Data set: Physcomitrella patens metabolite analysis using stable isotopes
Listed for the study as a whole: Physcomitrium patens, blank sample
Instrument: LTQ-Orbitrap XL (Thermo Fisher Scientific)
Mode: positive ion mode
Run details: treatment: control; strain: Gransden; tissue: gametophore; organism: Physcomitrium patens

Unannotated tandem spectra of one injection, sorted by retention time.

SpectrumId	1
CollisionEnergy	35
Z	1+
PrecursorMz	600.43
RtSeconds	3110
Ion m/z	Intensity
199.22	9
209.24	11
221.29	18
233.17	10
237.29	9
251.24	10
253.24	9
255.36	20
270.24	13
285.26	12
299.38	14
347.14	11
360.32	13
365.29	23
377.25	9
378.31	9
391.33	10
396.38	9
429.41	9
443.35	9
472.35	15
490.39	18
507.58	23
508.36	21
549.19	16
564.22	55
581.47	63
582.41	100

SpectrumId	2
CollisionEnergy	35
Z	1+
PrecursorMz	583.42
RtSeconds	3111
Ion m/z	Intensity
183.21	3
209.33	5
221.26	12
223.27	4
233.09	6
235.10	4
236.99	4
247.21	4
249.18	4
283.13	4
299.35	4
331.38	4
343.28	4
349.24	4
353.28	4
357.30	5
359.35	4
375.36	4
377.22	7
385.18	5
409.36	3
425.48	3
427.30	4
443.40	5
491.36	40
509.43	5
547.35	13
565.25	100

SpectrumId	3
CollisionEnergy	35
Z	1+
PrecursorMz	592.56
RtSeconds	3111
Ion m/z	Intensity
330.29	9
574.55	100
575.58	25
592.43	9

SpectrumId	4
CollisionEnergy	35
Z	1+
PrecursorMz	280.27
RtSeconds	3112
Ion m/z	Intensity
109.05	2
121.18	2
128.13	2
135.09	3
137.15	2
142.19	3
149.16	4
151.09	3
156.19	4
161.13	3
163.28	3
165.05	5
170.26	3
175.20	3
179.20	4
182.32	3
184.25	5
189.27	2
196.08	2
198.34	3
210.16	2
224.23	2
245.28	51
246.26	7
263.20	100
264.25	15

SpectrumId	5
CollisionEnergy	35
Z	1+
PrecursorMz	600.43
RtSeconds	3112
Ion m/z	Intensity
199.15	12
209.22	13
211.22	10
221.26	17
223.35	12
233.25	13
237.24	12
255.10	29
269.33	11
270.23	14
285.22	13
299.21	10
313.28	11
360.31	11
361.29	14
364.32	10
365.31	16
396.32	11
431.35	10
472.49	11
490.44	11
507.45	18
508.35	31
549.32	20
563.77	19
564.43	35
581.54	48
582.40	100

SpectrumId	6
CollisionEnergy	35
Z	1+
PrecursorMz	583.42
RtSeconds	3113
Ion m/z	Intensity
207.21	5
209.26	5
221.18	15
223.31	5
233.19	9
239.15	4
247.29	4
253.26	4
261.17	4
275.22	6
287.23	4
289.26	5
311.21	4
343.35	4
357.29	4
375.27	7
377.37	6
399.37	4
425.47	5
443.30	6
473.39	6
491.32	57
509.18	6
527.39	5
547.33	13
551.24	4
564.33	10
565.38	100

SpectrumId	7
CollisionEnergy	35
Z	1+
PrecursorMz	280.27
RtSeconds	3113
Ion m/z	Intensity
180.28	2
183.19	3
185.26	2
211.29	2
245.32	2
246.27	50
264.14	100
265.13	5

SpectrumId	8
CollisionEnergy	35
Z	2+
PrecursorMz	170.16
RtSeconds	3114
Ion m/z	Intensity
58.03	30
59.02	44
59.99	20
112.65	2
114.14	4
135.17	2
140.64	14
153.23	7
182.28	4
210.20	6
238.29	48
239.28	6
252.20	100
253.26	16
266.18	9
267.30	2
268.36	2
280.29	35
281.26	9
282.28	4

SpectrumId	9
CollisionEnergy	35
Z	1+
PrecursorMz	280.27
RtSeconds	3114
Ion m/z	Intensity
128.12	2
135.07	2
142.21	3
149.27	4
150.98	3
156.18	3
161.13	2
163.11	3
165.09	5
170.10	4
175.28	3
179.15	3
182.14	4
184.34	3
189.23	3
196.15	2
198.20	3
210.22	3
245.27	50
246.26	9
263.22	100
264.28	17

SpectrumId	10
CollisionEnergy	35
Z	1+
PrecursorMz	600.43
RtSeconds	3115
Ion m/z	Intensity
199.23	10
203.07	9
207.13	10
209.21	10
221.15	26
222.24	10
233.18	10
255.37	20
270.21	13
273.34	10
285.18	17
347.23	10
359.23	9
360.30	14
365.18	18
377.35	10
391.31	16
457.36	10
472.37	11
490.17	18
507.35	24
508.39	30
549.29	11
563.81	19
564.54	36
567.36	10
581.37	64
582.40	100

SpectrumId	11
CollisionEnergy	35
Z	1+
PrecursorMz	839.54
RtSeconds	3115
Ion m/z	Intensity
351.53	2
395.50	2
439.23	2
521.44	2
545.39	2
563.44	6
567.54	3
585.33	4
659.49	24
677.46	100
719.30	2
767.46	2
775.35	3
785.39	5
803.49	5
821.01	2
821.61	12

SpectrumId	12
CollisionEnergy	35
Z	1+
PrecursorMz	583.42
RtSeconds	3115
Ion m/z	Intensity
167.13	5
173.23	5
209.26	6
221.21	18
223.30	6
233.25	6
235.26	5
237.26	5
247.10	5
275.26	6
277.21	5
283.22	5
287.26	5
291.28	5
349.17	5
364.38	6
375.25	10
377.27	7
385.32	7
403.30	6
425.39	7
473.24	5
490.82	5
491.50	62
509.33	7
547.29	12
564.66	25
565.40	100

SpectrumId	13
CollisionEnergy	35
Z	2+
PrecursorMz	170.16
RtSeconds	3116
Ion m/z	Intensity
58.03	27
59.02	37
59.99	15
86.11	2
114.07	3
140.64	14
153.17	6
182.15	4
210.33	5
238.27	40
239.34	5
252.23	100
253.30	12
266.28	10
268.27	2
280.30	30
281.24	7
282.24	4

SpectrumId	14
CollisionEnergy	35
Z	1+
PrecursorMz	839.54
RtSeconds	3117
Ion m/z	Intensity
375.33	4
537.16	9
545.26	2
561.42	2
563.52	9
585.39	2
641.44	2
659.39	55
677.36	100
678.58	3
785.43	3
803.33	3
820.70	3
821.36	13

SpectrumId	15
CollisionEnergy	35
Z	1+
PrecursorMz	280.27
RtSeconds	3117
Ion m/z	Intensity
86.00	2
97.06	3
128.14	2
135.20	2
142.04	3
149.22	3
156.21	3
163.20	2
165.19	4
167.16	3
175.13	2
179.15	4
181.68	2
182.28	6
184.27	4
189.19	3
210.21	3
245.31	50
263.21	100
265.12	3

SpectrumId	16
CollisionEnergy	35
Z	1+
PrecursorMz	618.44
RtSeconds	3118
Ion m/z	Intensity
203.17	5
207.25	6
209.18	7
221.17	22
225.26	9
233.21	4
247.23	5
287.26	5
299.35	5
311.28	5
325.23	7
352.29	38
365.24	5
389.22	5
391.31	10
431.35	5
432.28	4
437.37	4
459.34	6
472.19	17
511.42	5
525.31	100
526.35	58
538.39	55
581.40	17
582.59	11
599.38	76
600.46	60

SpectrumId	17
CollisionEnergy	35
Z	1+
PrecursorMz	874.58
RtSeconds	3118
Ion m/z	Intensity
275.36	20
414.35	19
459.45	21
519.10	23
521.56	33
555.35	35
563.76	43
564.58	25
571.69	21
573.46	19
595.22	71
643.89	23
666.42	21
712.13	20
720.02	26
733.77	33
772.97	26
776.02	25
785.02	19
786.11	19
796.61	22
813.64	20
815.65	36
816.67	25
826.45	24
827.69	50
855.77	100
856.55	67

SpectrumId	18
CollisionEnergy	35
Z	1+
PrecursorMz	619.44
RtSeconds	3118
Ion m/z	Intensity
209.20	7
221.07	14
222.15	12
225.17	8
263.16	7
300.28	7
311.30	7
325.30	6
326.21	6
352.30	34
353.35	39
365.37	8
378.12	9
389.34	8
393.24	7
437.37	12
472.39	9
473.37	14
525.06	9
526.33	56
527.49	48
538.48	25
539.46	58
582.38	9
583.36	22
600.38	53
601.34	100
619.45	60

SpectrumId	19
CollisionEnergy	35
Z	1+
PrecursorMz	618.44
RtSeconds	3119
Ion m/z	Intensity
207.11	5
221.18	22
223.22	4
225.24	6
285.34	4
287.28	4
299.26	7
311.31	4
325.18	18
352.30	28
353.46	4
364.32	6
391.31	6
392.29	4
459.25	6
472.26	30
481.29	7
525.28	78
526.36	27
538.30	100
539.39	5
563.59	5
581.32	12
582.35	10
598.52	12
599.34	48
600.33	49
601.46	5

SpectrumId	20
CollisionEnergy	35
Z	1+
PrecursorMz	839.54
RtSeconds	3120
Ion m/z	Intensity
453.30	2
470.73	3
535.43	2
545.28	3
561.48	3
563.45	8
567.57	4
585.49	3
641.45	5
657.43	3
659.51	41
676.74	5
677.44	100
701.71	3
767.29	3
785.48	5
794.89	2
803.52	4
821.34	16

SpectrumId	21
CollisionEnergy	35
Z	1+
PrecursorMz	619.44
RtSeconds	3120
Ion m/z	Intensity
197.12	9
221.16	17
222.23	11
225.21	10
325.26	12
326.19	11
352.21	53
353.31	45
366.37	8
378.38	9
389.28	8
390.36	7
392.34	11
437.35	9
472.31	11
473.23	19
525.33	11
526.38	72
527.44	52
538.55	27
539.39	82
545.30	7
582.43	16
583.52	22
599.74	10
600.50	66
601.42	100
619.49	45

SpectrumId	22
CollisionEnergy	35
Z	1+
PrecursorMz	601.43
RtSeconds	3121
Ion m/z	Intensity
181.22	4
207.24	4
209.17	6
221.07	21
247.25	3
273.30	3
275.21	3
286.23	4
287.20	4
301.24	6
311.28	3
313.33	3
359.45	3
365.28	4
375.32	6
377.24	4
393.37	10
417.32	3
421.38	3
435.23	5
491.26	21
508.39	8
509.39	48
547.51	3
564.33	4
565.34	14
582.49	18
583.41	100

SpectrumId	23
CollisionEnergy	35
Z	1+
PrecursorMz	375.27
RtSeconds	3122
Ion m/z	Intensity
118.96	24
121.18	42
133.10	22
145.10	45
157.10	39
159.07	34
161.11	33
171.16	25
173.03	37
175.15	35
183.05	23
185.11	28
187.14	100
197.18	26
199.18	22
209.08	38
211.22	22
215.11	22
223.28	51
225.17	22
235.26	27
253.20	67
265.29	33
267.29	21
279.29	33
283.33	27
347.27	48
357.25	62

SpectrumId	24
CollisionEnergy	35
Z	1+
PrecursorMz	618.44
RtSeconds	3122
Ion m/z	Intensity
197.28	5
207.21	5
209.20	5
221.17	27
222.12	5
225.15	9
233.08	4
287.32	5
299.29	9
311.28	6
325.25	15
352.26	44
364.23	6
365.32	8
389.31	5
391.37	10
431.33	4
459.44	6
472.30	17
511.27	6
525.33	100
526.39	78
538.29	90
563.44	6
581.41	10
582.39	13
599.39	69
600.45	74

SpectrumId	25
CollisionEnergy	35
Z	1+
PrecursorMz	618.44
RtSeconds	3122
Ion m/z	Intensity
208.15	6
221.15	12
222.21	7
299.51	5
311.36	6
325.14	5
326.17	12
352.22	33
353.37	35
365.37	8
366.29	6
389.32	6
392.22	7
393.13	6
437.38	9
472.48	15
473.41	25
525.81	17
526.63	23
527.40	45
538.49	29
539.30	95
544.81	5
561.33	6
583.37	20
600.66	51
601.42	100
604.37	6

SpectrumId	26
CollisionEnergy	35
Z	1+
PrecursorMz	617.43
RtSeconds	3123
Ion m/z	Intensity
197.17	3
207.13	3
209.18	3
221.15	13
223.21	2
225.11	7
233.26	3
287.33	2
299.26	4
364.33	4
377.25	2
391.29	3
393.27	2
417.32	2
431.52	3
459.24	4
507.42	3
511.34	4
525.35	100
543.24	2
559.36	3
563.41	3
581.29	13
599.31	62

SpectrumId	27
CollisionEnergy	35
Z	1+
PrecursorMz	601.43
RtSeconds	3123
Ion m/z	Intensity
181.14	3
203.24	6
207.24	5
209.23	5
221.14	24
235.22	3
259.36	3
275.27	3
285.31	3
287.30	6
291.20	3
299.29	3
301.27	6
375.30	5
377.32	5
385.37	3
391.26	3
393.38	13
421.48	4
435.23	5
443.25	3
491.40	25
508.75	15
509.50	51
527.40	3
565.46	20
582.86	37
583.46	100

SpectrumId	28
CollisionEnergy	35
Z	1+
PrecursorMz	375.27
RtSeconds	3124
Ion m/z	Intensity
121.05	41
133.18	22
145.06	46
157.12	46
159.22	37
161.08	29
169.09	22
171.21	22
173.26	26
175.06	39
183.20	21
185.12	25
187.19	100
197.14	24
209.26	33
211.19	23
223.23	55
225.11	22
235.15	30
253.14	63
265.22	40
267.17	21
279.31	26
281.27	25
283.17	37
319.26	29
347.22	38
357.24	59

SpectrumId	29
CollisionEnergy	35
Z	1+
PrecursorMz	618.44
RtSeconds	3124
Ion m/z	Intensity
207.20	4
209.18	5
221.19	25
222.20	4
223.13	4
225.05	14
299.35	5
311.36	7
325.21	10
352.34	43
364.21	6
365.35	6
378.46	5
389.36	5
391.33	8
392.36	4
431.28	4
472.29	22
511.46	7
525.34	100
526.41	67
538.37	76
563.52	5
564.48	4
581.38	12
582.46	14
599.36	65
600.38	72

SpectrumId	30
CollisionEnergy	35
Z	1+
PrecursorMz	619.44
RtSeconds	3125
Ion m/z	Intensity
221.19	17
222.13	7
225.02	8
287.27	6
311.20	6
312.26	5
325.30	8
326.27	6
352.31	37
353.25	26
365.40	7
390.44	7
393.51	7
437.44	13
472.29	13
473.40	19
482.37	5
525.38	6
526.37	38
527.42	64
538.31	19
539.38	81
565.51	5
582.31	6
583.44	20
600.52	39
601.41	100
619.50	72

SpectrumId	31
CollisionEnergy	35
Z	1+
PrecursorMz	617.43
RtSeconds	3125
Ion m/z	Intensity
197.19	2
207.19	3
209.24	2
221.22	14
223.24	3
225.23	6
233.14	4
235.25	2
287.23	2
299.23	3
364.35	3
365.35	2
377.30	3
391.34	4
415.20	2
416.34	3
417.31	3
431.23	3
459.33	3
507.44	2
511.39	3
525.41	100
563.47	3
581.52	9
598.50	11
599.40	49

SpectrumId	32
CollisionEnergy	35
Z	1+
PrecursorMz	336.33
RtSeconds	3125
Ion m/z	Intensity
135.11	2
149.23	2
170.12	3
184.14	3
198.15	3
212.21	4
221.25	2
224.30	2
226.30	5
235.28	3
238.26	4
240.30	4
252.32	4
254.31	4
266.32	3
280.37	3
301.39	41
319.28	100

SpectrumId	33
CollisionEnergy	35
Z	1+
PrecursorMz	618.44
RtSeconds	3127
Ion m/z	Intensity
207.20	6
209.22	4
221.12	23
223.18	4
225.24	10
233.25	5
247.09	4
287.36	5
299.17	7
311.36	4
325.24	10
352.23	40
364.27	4
365.30	5
378.26	5
389.33	4
391.34	6
431.38	5
459.44	5
472.31	16
525.33	100
526.40	58
538.27	51
563.38	5
581.35	11
582.38	11
599.41	70
600.38	61

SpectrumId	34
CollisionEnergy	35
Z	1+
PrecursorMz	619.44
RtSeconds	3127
Ion m/z	Intensity
209.26	8
221.21	16
222.22	9
225.22	5
234.14	6
299.32	7
300.24	6
325.29	9
326.25	8
352.29	29
353.37	36
365.40	5
366.41	6
378.22	6
392.33	5
437.32	13
473.32	19
482.29	5
526.15	32
527.45	47
538.42	16
539.27	81
565.57	4
583.47	15
600.20	18
601.35	100
604.54	6
619.48	71

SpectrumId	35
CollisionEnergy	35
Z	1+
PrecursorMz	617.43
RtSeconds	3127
Ion m/z	Intensity
197.14	3
207.22	4
209.29	3
221.13	13
223.26	2
225.17	6
233.16	3
235.15	2
247.26	2
287.26	2
359.17	3
364.26	4
377.22	3
391.37	4
413.38	2
416.22	4
417.31	4
431.39	3
441.43	2
459.24	3
507.50	3
511.32	4
525.34	100
543.30	2
563.46	4
581.31	12
598.58	15
599.41	54

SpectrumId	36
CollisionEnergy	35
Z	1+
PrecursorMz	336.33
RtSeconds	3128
Ion m/z	Intensity
170.08	3
177.18	2
184.13	4
191.28	2
198.21	4
212.26	5
221.21	2
224.28	3
226.32	5
235.31	2
238.27	4
240.24	5
252.16	4
254.45	3
266.30	3
280.29	3
301.27	42
319.26	100

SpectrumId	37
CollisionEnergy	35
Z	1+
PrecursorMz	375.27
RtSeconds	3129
Ion m/z	Intensity
119.14	21
121.11	39
133.13	22
145.16	45
157.08	40
159.11	29
161.29	27
171.07	35
173.24	31
175.13	29
183.18	24
185.20	23
187.18	100
197.07	22
199.19	22
209.09	28
213.10	23
223.14	51
235.14	27
239.27	24
253.22	61
265.18	32
279.37	28
283.15	29
315.29	25
319.24	27
347.38	37
357.30	47

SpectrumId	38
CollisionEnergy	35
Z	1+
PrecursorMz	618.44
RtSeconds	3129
Ion m/z	Intensity
207.17	5
209.23	5
221.11	20
222.07	4
223.21	5
225.02	14
247.21	4
299.33	7
311.26	5
325.23	11
352.29	37
364.28	6
365.34	5
377.33	5
391.17	13
419.53	5
446.51	5
459.37	4
472.31	21
481.40	4
511.32	5
525.34	100
526.41	52
538.37	78
581.38	15
582.41	11
599.36	57
600.34	65

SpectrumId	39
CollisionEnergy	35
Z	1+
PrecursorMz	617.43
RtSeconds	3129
Ion m/z	Intensity
181.18	2
207.25	2
209.22	3
221.19	12
223.16	2
225.21	5
235.16	4
299.27	3
364.25	4
377.37	2
391.40	5
415.36	2
416.29	2
417.39	3
431.26	3
459.32	3
507.56	3
511.39	3
524.74	8
525.42	100
563.36	2
580.88	3
581.52	7
598.61	10
599.42	54

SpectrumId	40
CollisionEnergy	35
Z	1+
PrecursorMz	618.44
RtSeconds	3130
Ion m/z	Intensity
221.15	12
222.23	14
225.31	11
325.09	11
326.36	12
351.57	12
352.28	43
353.27	53
365.36	10
378.36	9
379.22	9
389.39	9
390.26	10
393.32	9
433.48	9
437.27	15
446.30	8
472.38	17
473.36	27
525.32	9
526.38	55
527.49	60
538.68	48
539.40	89
561.55	13
583.27	28
600.65	56
601.49	100

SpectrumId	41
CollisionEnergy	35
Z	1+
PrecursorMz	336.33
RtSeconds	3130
Ion m/z	Intensity
135.14	2
156.14	2
170.24	3
184.28	3
189.20	2
198.19	4
207.27	2
212.25	5
221.14	2
224.36	3
226.30	5
235.19	2
238.26	4
240.28	4
252.24	3
254.34	4
266.27	3
280.31	3
301.32	38
319.24	100

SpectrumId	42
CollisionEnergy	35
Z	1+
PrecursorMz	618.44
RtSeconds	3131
Ion m/z	Intensity
207.17	4
221.17	16
225.08	9
233.20	4
234.21	4
285.24	3
299.34	7
325.24	18
352.21	24
353.42	4
365.24	4
391.47	8
394.21	4
417.28	3
431.14	7
446.31	5
472.27	27
481.34	4
525.35	72
526.39	23
538.28	100
539.32	5
581.34	12
582.38	5
598.60	16
599.36	48
600.33	46
601.37	8

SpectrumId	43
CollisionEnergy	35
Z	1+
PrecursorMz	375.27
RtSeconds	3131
Ion m/z	Intensity
119.05	21
121.06	39
133.10	21
145.08	46
157.07	46
159.22	29
171.15	30
173.22	25
175.17	30
183.18	20
185.16	19
187.20	100
197.24	24
199.16	22
201.13	19
209.22	31
211.20	22
223.31	42
225.19	26
235.29	30
239.30	20
253.20	59
265.20	41
279.31	33
283.16	31
319.33	26
347.27	49
357.31	72

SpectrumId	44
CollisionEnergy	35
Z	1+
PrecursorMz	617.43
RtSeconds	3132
Ion m/z	Intensity
197.22	4
207.10	2
209.28	5
221.17	16
225.14	7
233.15	3
235.12	3
247.23	3
275.04	3
299.25	3
364.27	4
377.13	6
391.35	4
409.23	2
416.28	4
417.36	5
431.34	5
459.40	5
507.36	4
511.37	3
524.74	9
525.35	100
543.37	4
559.37	2
563.43	5
581.44	13
598.76	22
599.44	63

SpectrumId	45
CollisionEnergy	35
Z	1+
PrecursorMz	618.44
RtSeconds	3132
Ion m/z	Intensity
207.33	5
221.14	13
222.20	10
225.21	6
226.18	4
247.08	7
288.23	4
311.17	5
312.21	6
325.22	9
326.11	6
352.29	25
353.19	23
378.47	6
391.31	6
437.45	10
472.14	10
473.38	22
509.47	5
513.29	5
525.37	4
526.40	17
527.49	37
538.34	18
539.37	100
583.30	17
600.66	31
601.37	83

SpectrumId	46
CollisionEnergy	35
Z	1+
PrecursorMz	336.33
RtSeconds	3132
Ion m/z	Intensity
135.11	3
156.13	2
184.25	4
191.18	2
198.24	4
207.23	3
210.27	2
212.21	6
221.13	3
224.30	4
226.35	8
235.07	3
238.24	3
240.24	6
252.34	3
254.27	5
266.25	5
280.25	3
301.30	47
318.69	10
319.33	100

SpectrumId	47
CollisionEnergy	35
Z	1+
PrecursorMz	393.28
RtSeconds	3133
Ion m/z	Intensity
145.13	20
157.14	32
159.18	17
161.12	17
169.15	20
171.17	15
173.19	14
175.15	24
183.03	15
187.15	16
197.12	13
209.12	26
211.23	13
223.19	17
225.29	15
235.13	36
237.30	12
239.27	20
253.10	48
265.35	19
271.17	17
283.28	22
301.10	35
319.33	13
357.36	19
374.33	19
375.31	100
376.30	13

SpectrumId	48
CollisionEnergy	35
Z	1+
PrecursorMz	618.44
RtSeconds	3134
Ion m/z	Intensity
208.27	5
209.24	5
221.14	17
225.19	10
234.31	4
247.10	5
287.31	5
299.26	10
311.29	6
325.29	12
352.23	39
365.42	5
378.36	4
389.49	7
391.20	11
394.37	5
431.53	10
437.29	7
446.51	5
472.21	24
481.21	4
525.40	65
526.42	49
538.32	100
581.53	9
582.41	11
599.57	69
600.43	63

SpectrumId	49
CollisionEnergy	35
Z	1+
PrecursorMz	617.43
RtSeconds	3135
Ion m/z	Intensity
197.26	3
207.16	4
209.25	3
221.15	14
222.33	2
225.14	5
233.30	3
287.19	6
299.28	5
321.20	3
327.17	5
331.34	3
364.23	3
373.48	3
377.30	4
391.37	4
415.49	3
416.27	3
417.27	6
431.45	7
459.35	3
507.30	4
525.28	100
563.39	4
581.42	13
598.57	20
599.32	78
600.10	6

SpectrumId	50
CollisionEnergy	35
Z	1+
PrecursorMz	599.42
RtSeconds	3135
Ion m/z	Intensity
181.04	5
209.20	9
221.15	25
233.22	7
247.22	8
259.21	5
273.21	8
287.33	7
291.33	19
299.13	8
301.30	6
309.16	6
364.25	6
365.31	8
371.22	11
377.40	11
391.31	18
401.33	6
425.51	6
431.28	13
507.34	54
523.39	5
525.38	7
541.39	13
553.32	7
563.54	23
580.34	8
581.40	100

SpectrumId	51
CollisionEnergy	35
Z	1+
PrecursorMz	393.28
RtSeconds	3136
Ion m/z	Intensity
133.20	16
145.16	21
146.97	16
157.15	42
159.07	25
161.09	22
169.06	23
171.17	16
173.19	18
175.08	26
183.18	21
187.06	20
195.22	17
197.20	17
209.30	26
211.25	20
223.08	19
225.14	17
235.20	40
239.24	20
253.26	66
265.30	24
271.17	19
283.17	23
301.16	54
357.33	27
374.38	24
375.26	100
